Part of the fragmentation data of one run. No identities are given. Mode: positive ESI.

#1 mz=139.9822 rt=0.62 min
74.097 (24), 80.945 (14), 94.065 (4), 98.955 (5), 114.089 (3), 116.966 (100), 116.972 (16), 139.982 (42)

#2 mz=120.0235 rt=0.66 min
78.997 (16), 84.960 (7), 97.008 (91), 102.013 (9), 120.024 (100)

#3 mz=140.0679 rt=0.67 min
74.097 (24), 80.945 (15), 94.065 (4), 98.955 (4), 116.966 (100), 116.972 (15), 140.068 (40)

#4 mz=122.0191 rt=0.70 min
70.013 (8), 78.997 (7), 79.018 (35), 79.054 (1), 88.023 (13), 94.065 (1), 97.008 (33), 99.003 (5), 104.009 (3), 116.966 (3), 120.024 (2), 122.019 (100)

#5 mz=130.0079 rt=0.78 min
70.980 (13), 71.930 (4), 84.011 (13), 84.081 (27), 88.990 (27), 97.008 (11), 102.022 (91), 107.001 (100), 107.950 (5), 112.006 (5), 113.115 (7), 120.032 (30), 125.011 (23), 125.961 (7)

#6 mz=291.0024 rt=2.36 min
100.991 (11), 119.002 (15), 128.986 (13), 144.981 (8), 146.996 (18), 162.991 (13), 165.007 (13), 172.975 (11), 174.991 (95), 190.986 (29), 193.002 (100), 208.997 (42), 272.992 (17), 291.003 (17)

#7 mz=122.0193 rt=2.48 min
70.013 (7), 78.997 (5), 79.018 (30), 81.045 (1), 88.023 (12), 97.008 (32), 99.003 (5), 104.009 (3), 116.966 (3), 120.024 (2), 122.019 (100)

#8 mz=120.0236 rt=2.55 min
78.997 (16), 84.960 (4), 97.008 (97), 102.013 (8), 102.091 (3), 103.054 (6), 120.024 (100)

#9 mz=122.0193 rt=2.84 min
70.013 (7), 78.997 (7), 79.018 (23), 88.023 (8), 97.008 (32), 99.003 (5), 104.009 (2), 116.966 (4), 120.024 (2), 122.019 (100)

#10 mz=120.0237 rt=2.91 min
78.997 (16), 84.960 (3), 97.008 (91), 102.013 (9), 120.024 (100)

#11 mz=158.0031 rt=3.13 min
72.937 (8), 78.997 (9), 84.044 (5), 88.969 (6), 90.948 (8), 97.008 (61), 106.992 (30), 112.076 (6), 125.003 (100), 125.961 (9), 128.951 (23), 135.946 (10), 146.961 (24), 153.956 (11)

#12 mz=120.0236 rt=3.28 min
78.997 (14), 84.960 (4), 97.008 (89), 102.013 (8), 103.054 (3), 120.024 (100)

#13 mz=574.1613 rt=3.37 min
120.134 (4), 159.028 (13), 174.039 (100), 291.070 (9), 306.047 (3), 306.081 (72), 307.084 (5), 457.260 (5), 501.668 (5), 510.834 (5)

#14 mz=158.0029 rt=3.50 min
72.938 (11), 78.997 (9), 88.969 (5), 90.948 (10), 97.008 (61), 106.992 (33), 107.950 (6), 112.076 (8), 125.002 (100), 125.961 (9), 128.951 (23), 135.945 (13), 146.961 (26), 153.956 (12)

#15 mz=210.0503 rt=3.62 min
94.065 (4), 95.069 (9), 147.063 (8), 151.039 (7), 166.945 (22), 176.980 (6), 184.956 (30), 186.965 (14), 193.069 (6), 194.941 (46), 204.938 (7), 210.050 (100)

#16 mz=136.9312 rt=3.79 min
79.055 (4), 91.054 (4), 105.073 (4), 118.920 (26), 136.931 (100)

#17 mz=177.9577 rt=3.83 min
91.054 (4), 119.049 (8), 136.931 (7), 154.942 (20), 172.952 (100)

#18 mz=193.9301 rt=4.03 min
107.049 (12), 135.044 (100), 188.925 (7), 193.930 (3)

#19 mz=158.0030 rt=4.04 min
72.937 (9), 78.997 (9), 88.968 (5), 90.948 (9), 97.008 (62), 106.992 (31), 107.950 (4), 112.076 (8), 125.003 (100), 125.961 (11), 128.951 (21), 135.945 (12), 146.961 (24), 153.956 (11)

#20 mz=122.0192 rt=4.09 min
70.013 (13), 78.997 (5), 79.018 (59), 88.023 (24), 97.008 (30), 99.003 (4), 104.009 (2), 116.966 (3), 122.019 (100)

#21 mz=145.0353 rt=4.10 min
71.049 (4), 84.960 (4), 85.029 (4), 97.008 (13), 99.044 (18), 121.966 (10), 122.019 (100), 127.039 (4), 145.036 (3)

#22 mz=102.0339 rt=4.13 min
70.013 (5), 71.952 (7), 78.997 (15), 79.018 (24), 84.960 (18), 85.028 (3), 88.023 (13), 97.008 (100)

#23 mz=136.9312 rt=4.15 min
91.054 (23), 117.137 (13), 118.920 (27), 119.049 (13), 128.951 (15), 136.931 (100)

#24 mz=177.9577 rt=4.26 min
88.021 (3), 90.948 (3), 91.054 (33), 119.049 (65), 129.953 (3), 136.931 (6), 147.963 (6), 154.942 (16), 172.952 (100), 173.022 (5)

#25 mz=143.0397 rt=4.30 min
78.997 (7), 79.018 (11), 84.960 (24), 88.023 (7), 97.008 (36), 101.950 (7), 102.970 (10), 116.972 (12), 118.968 (15), 119.960 (7), 120.024 (100), 120.981 (8), 128.951 (6), 137.971 (15)

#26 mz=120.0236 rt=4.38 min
78.997 (15), 84.960 (5), 97.008 (93), 102.013 (8), 103.054 (5), 120.024 (100)

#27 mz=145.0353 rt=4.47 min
71.049 (4), 84.960 (4), 97.008 (14), 99.044 (17), 121.966 (8), 122.019 (100), 127.039 (5)

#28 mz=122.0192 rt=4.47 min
70.013 (8), 78.997 (6), 79.018 (26), 88.023 (12), 97.008 (35), 99.003 (6), 104.009 (3), 116.966 (3), 120.024 (2), 122.019 (100)

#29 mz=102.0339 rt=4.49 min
70.013 (6), 74.060 (3), 78.997 (15), 79.018 (28), 84.960 (20), 88.023 (9), 97.008 (100)

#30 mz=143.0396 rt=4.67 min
78.997 (4), 79.018 (16), 84.960 (27), 88.023 (6), 97.008 (36), 97.029 (4), 102.013 (4), 102.970 (8), 116.972 (12), 118.968 (15), 120.024 (100), 120.981 (6), 125.023 (5), 128.950 (5)

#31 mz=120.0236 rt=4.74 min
78.997 (13), 84.960 (6), 97.008 (93), 102.013 (9), 102.091 (3), 120.024 (100)

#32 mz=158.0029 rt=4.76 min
72.937 (8), 78.997 (11), 88.968 (5), 90.948 (8), 97.008 (59), 106.992 (33), 107.951 (4), 112.076 (5), 125.002 (100), 125.961 (10), 128.951 (23), 135.945 (11), 146.961 (25), 153.956 (10)

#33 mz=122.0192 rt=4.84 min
70.013 (8), 78.997 (6), 79.018 (36), 88.023 (13), 97.008 (34), 99.003 (4), 104.008 (3), 116.966 (3), 120.024 (2), 122.019 (100)

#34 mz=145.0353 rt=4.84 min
71.049 (4), 84.960 (5), 97.008 (14), 99.044 (17), 121.966 (9), 122.019 (100), 127.039 (4), 145.035 (3)

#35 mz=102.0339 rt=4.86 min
70.013 (5), 78.997 (13), 79.018 (27), 84.960 (19), 88.023 (15), 97.008 (100)

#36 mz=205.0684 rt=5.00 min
128.950 (6), 139.058 (12), 146.961 (4), 163.941 (6), 168.957 (15), 172.952 (10), 181.950 (4), 184.956 (4), 186.968 (100), 189.961 (5), 205.068 (32)

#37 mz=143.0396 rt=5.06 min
78.997 (9), 79.018 (7), 84.960 (22), 88.023 (5), 97.008 (34), 102.013 (4), 102.970 (10), 116.972 (12), 118.968 (11), 119.034 (5), 120.024 (100), 120.981 (7), 125.023 (4), 128.951 (5)

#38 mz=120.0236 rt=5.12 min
78.997 (15), 84.960 (4), 97.008 (96), 102.013 (10), 103.054 (3), 120.024 (100)

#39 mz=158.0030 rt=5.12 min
72.937 (7), 78.997 (12), 88.968 (6), 90.948 (9), 97.008 (63), 106.992 (34), 108.958 (4), 112.076 (4), 125.002 (100), 125.961 (8), 128.951 (26), 135.945 (11), 146.961 (23), 153.956 (12)

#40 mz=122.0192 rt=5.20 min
70.013 (8), 78.997 (5), 79.018 (41), 88.023 (18), 97.008 (32), 99.003 (5), 104.009 (4), 116.966 (3), 120.024 (1), 122.019 (100)

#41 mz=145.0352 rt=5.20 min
71.049 (4), 84.960 (4), 97.008 (14), 99.044 (15), 121.966 (8), 122.019 (100), 127.039 (4), 145.036 (3)

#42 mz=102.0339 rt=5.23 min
70.013 (7), 78.997 (14), 79.018 (30), 84.960 (20), 88.023 (15), 97.008 (100)

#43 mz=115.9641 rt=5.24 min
70.065 (21), 74.938 (21), 75.026 (26), 92.948 (16), 93.037 (100), 110.959 (5), 115.964 (8)

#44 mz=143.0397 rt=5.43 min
78.997 (7), 79.018 (8), 84.960 (23), 97.008 (35), 97.028 (4), 102.013 (6), 102.970 (12), 116.972 (12), 118.968 (13), 120.024 (100), 120.965 (3), 120.981 (6), 125.023 (4), 128.951 (5)

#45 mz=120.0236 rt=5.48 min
78.997 (16), 84.960 (5), 97.008 (88), 102.013 (8), 102.092 (3), 103.054 (6), 120.024 (100)

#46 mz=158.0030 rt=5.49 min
72.937 (7), 78.997 (12), 88.968 (4), 90.948 (9), 97.008 (57), 106.992 (28), 107.951 (5), 112.076 (5), 125.003 (100), 125.961 (8), 128.951 (21), 135.945 (11), 146.961 (21), 153.956 (11)

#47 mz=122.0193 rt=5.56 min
70.013 (9), 78.997 (4), 79.018 (37), 88.023 (16), 97.008 (31), 99.003 (5), 104.009 (4), 116.966 (3), 120.024 (2), 122.019 (100)

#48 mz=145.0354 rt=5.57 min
71.049 (4), 84.960 (4), 97.008 (14), 99.044 (16), 121.966 (7), 122.019 (100), 127.039 (3)

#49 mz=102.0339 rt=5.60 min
70.013 (6), 74.060 (3), 74.097 (3), 78.997 (14), 79.018 (34), 84.960 (22), 88.023 (14), 97.008 (100)

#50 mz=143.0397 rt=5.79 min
78.997 (7), 79.018 (8), 84.960 (28), 88.023 (5), 97.008 (39), 102.013 (5), 102.970 (10), 116.972 (14), 118.968 (15), 119.975 (4), 120.024 (100), 120.981 (9), 128.951 (5)

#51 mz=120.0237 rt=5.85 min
78.997 (16), 84.960 (5), 97.008 (89), 102.013 (9), 102.091 (3), 103.054 (4), 120.024 (100)

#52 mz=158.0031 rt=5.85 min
72.937 (9), 78.997 (12), 88.968 (6), 90.948 (10), 97.008 (61), 106.992 (32), 107.951 (6), 108.958 (6), 125.003 (100), 125.961 (10), 128.951 (24), 135.945 (15), 146.961 (26), 153.956 (12)

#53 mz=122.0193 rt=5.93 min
70.013 (7), 78.997 (6), 79.018 (29), 88.023 (12), 97.008 (33), 99.003 (5), 104.009 (3), 116.966 (4), 120.024 (2), 122.019 (100)

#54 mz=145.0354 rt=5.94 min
71.049 (4), 84.960 (4), 97.008 (15), 99.044 (14), 121.966 (6), 122.019 (100), 127.039 (4), 145.036 (3)

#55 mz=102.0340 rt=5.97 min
70.013 (7), 78.997 (14), 79.018 (31), 84.081 (3), 84.960 (26), 88.023 (11), 97.008 (100)

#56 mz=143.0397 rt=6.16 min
78.997 (4), 79.018 (4), 84.960 (29), 97.008 (37), 97.028 (3), 102.013 (4), 102.970 (9), 116.972 (14), 117.980 (3), 118.968 (13), 120.024 (100), 120.981 (6), 125.023 (5), 128.951 (5)

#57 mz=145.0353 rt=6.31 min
71.049 (4), 97.008 (15), 99.044 (15), 121.966 (5), 122.019 (100), 127.039 (3), 145.036 (4)

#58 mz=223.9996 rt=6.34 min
79.054 (3), 93.070 (12), 121.065 (3), 136.931 (3), 154.942 (7), 155.974 (4), 165.055 (7), 172.952 (31), 182.973 (9), 190.925 (4), 190.963 (10), 200.984 (100), 218.994 (40), 224.000 (4)

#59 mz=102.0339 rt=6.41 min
70.013 (10), 78.997 (13), 79.018 (41), 84.960 (21), 88.023 (18), 97.008 (100)

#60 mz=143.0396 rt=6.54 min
78.997 (5), 79.018 (5), 84.960 (24), 88.023 (5), 97.008 (33), 97.029 (4), 102.013 (5), 102.970 (8), 116.972 (15), 117.980 (4), 118.967 (14), 120.024 (100), 120.981 (6), 128.951 (4)

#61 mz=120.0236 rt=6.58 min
78.997 (14), 84.960 (5), 97.008 (98), 102.013 (10), 102.091 (4), 120.024 (100)

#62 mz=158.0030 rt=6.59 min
72.937 (8), 78.997 (9), 88.968 (7), 90.948 (11), 97.008 (68), 106.992 (35), 107.950 (5), 108.958 (4), 125.002 (100), 125.961 (12), 128.951 (30), 135.945 (12), 146.961 (31), 153.956 (14)

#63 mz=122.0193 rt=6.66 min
70.013 (9), 78.997 (7), 79.018 (37), 81.045 (2), 88.023 (18), 97.008 (32), 99.003 (4), 104.008 (3), 116.966 (3), 120.024 (2), 122.019 (100)

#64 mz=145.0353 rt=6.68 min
71.049 (4), 78.997 (3), 84.960 (4), 97.008 (16), 99.044 (15), 121.966 (6), 122.019 (100), 127.039 (4), 145.036 (3)

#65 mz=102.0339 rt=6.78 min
70.013 (8), 74.097 (4), 78.997 (14), 79.018 (42), 84.960 (25), 88.023 (16), 97.008 (100)

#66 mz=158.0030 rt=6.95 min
72.937 (10), 78.997 (11), 88.968 (5), 90.948 (12), 97.008 (69), 106.992 (33), 108.958 (5), 112.076 (6), 125.003 (100), 125.961 (11), 128.951 (32), 135.945 (17), 146.961 (35), 153.956 (15)

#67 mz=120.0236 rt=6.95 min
78.931 (3), 78.997 (17), 84.960 (6), 96.995 (16), 97.008 (96), 102.013 (6), 102.091 (4), 120.024 (100)

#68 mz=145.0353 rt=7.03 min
71.049 (4), 83.013 (3), 84.960 (6), 97.008 (14), 99.044 (16), 121.966 (5), 122.019 (100), 127.039 (5), 145.036 (4)

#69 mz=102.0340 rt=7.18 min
70.013 (21), 74.060 (4), 74.097 (4), 74.976 (4), 78.997 (15), 79.018 (78), 84.960 (20), 88.023 (36), 97.008 (100)

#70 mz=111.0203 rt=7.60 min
79.018 (7), 83.049 (4), 87.004 (4), 88.004 (100), 97.010 (44)

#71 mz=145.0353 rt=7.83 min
97.008 (15), 99.044 (7), 121.966 (14), 122.019 (100), 145.035 (3)

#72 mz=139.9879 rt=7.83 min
74.097 (100), 80.945 (5), 98.961 (4), 98.984 (27), 114.089 (10), 116.966 (29), 116.972 (67)

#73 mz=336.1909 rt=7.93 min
70.065 (3), 71.049 (2), 72.081 (23), 86.096 (2), 120.081 (18), 136.076 (4), 143.118 (24), 151.142 (2), 166.086 (9), 171.113 (13), 191.118 (2), 194.921 (2), 279.147 (2), 336.189 (100)

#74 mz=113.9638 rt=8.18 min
71.029 (15), 72.937 (25), 73.047 (24), 79.054 (4), 86.060 (7), 90.948 (21), 91.057 (100), 93.037 (3), 96.081 (4), 108.958 (8), 113.964 (4)

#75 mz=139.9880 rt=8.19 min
74.097 (100), 98.961 (4), 98.984 (13), 114.089 (11), 116.966 (11), 116.972 (83)

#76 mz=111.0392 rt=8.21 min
79.018 (4), 83.049 (3), 88.004 (100), 89.002 (4), 97.010 (44), 106.015 (4)

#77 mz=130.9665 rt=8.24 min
71.930 (26), 72.937 (9), 87.004 (7), 88.004 (100), 89.940 (9), 90.948 (5), 97.010 (52), 107.950 (26), 111.020 (4), 113.964 (4), 115.964 (25), 116.972 (6), 125.961 (36), 130.966 (10)

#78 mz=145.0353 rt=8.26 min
97.008 (17), 99.044 (7), 100.076 (3), 121.966 (41), 122.019 (100), 145.035 (4)

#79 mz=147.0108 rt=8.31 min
83.049 (4), 85.028 (4), 95.016 (12), 96.995 (37), 103.039 (3), 105.954 (8), 115.006 (5), 119.049 (3), 123.964 (100), 124.015 (27), 137.026 (16), 142.025 (4), 147.011 (3)

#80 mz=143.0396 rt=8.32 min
70.013 (19), 78.997 (4), 79.018 (100), 84.960 (11), 88.023 (41), 97.008 (20), 97.028 (4), 100.112 (4), 102.013 (3), 116.972 (4), 118.967 (5), 120.024 (51)

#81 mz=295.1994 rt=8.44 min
136.076 (3), 184.229 (3), 207.099 (14), 231.295 (3), 237.110 (8), 249.159 (4), 295.199 (100)

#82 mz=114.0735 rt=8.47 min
71.029 (13), 72.937 (13), 73.047 (23), 90.948 (9), 91.057 (100), 93.037 (4), 108.958 (3)

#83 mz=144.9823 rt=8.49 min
97.008 (15), 99.044 (5), 100.076 (4), 121.966 (52), 122.019 (100)

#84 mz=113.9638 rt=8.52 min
71.029 (11), 72.937 (13), 73.047 (26), 90.948 (10), 91.057 (100), 93.037 (4), 108.958 (4)

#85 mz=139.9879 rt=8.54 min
74.097 (100), 98.961 (6), 98.984 (12), 114.089 (11), 116.972 (89)

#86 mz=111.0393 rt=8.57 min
83.049 (4), 88.004 (100), 89.002 (5), 97.010 (49), 98.007 (3)

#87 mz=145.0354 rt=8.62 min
97.008 (15), 99.044 (7), 100.076 (5), 100.112 (3), 103.955 (4), 121.966 (74), 122.019 (100)

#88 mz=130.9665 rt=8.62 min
71.930 (13), 72.937 (5), 78.999 (3), 87.004 (8), 88.004 (100), 89.940 (5), 97.010 (54), 107.950 (14), 113.964 (3), 115.964 (25), 116.972 (7), 125.961 (20), 130.966 (6)

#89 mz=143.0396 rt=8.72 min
70.013 (19), 79.018 (100), 84.960 (7), 85.065 (3), 88.023 (45), 97.008 (13), 100.112 (3), 118.967 (5), 120.024 (32)

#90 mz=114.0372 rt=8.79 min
71.029 (17), 72.937 (10), 73.047 (27), 90.948 (9), 91.057 (100), 93.037 (4), 108.958 (3), 114.037 (5)

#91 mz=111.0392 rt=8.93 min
79.018 (4), 83.049 (4), 88.004 (100), 89.002 (5), 93.070 (4), 97.010 (47)

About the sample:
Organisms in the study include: Penicillium, Ampelomyces
MS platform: Q Exactive
Study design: Validation of annotations of leucinostatins and streptomycins in culture extracts of a fungal symbiont (Penicillium/Ampelomyces). Authentic compounds were co-injected with the extract, with blank injections between samples.
Sample: material: fungal mycelium culture extract; method: Q Exactive, Scherzo column; time: 1 week
Title: Fungal symbiont annotation validation
Repository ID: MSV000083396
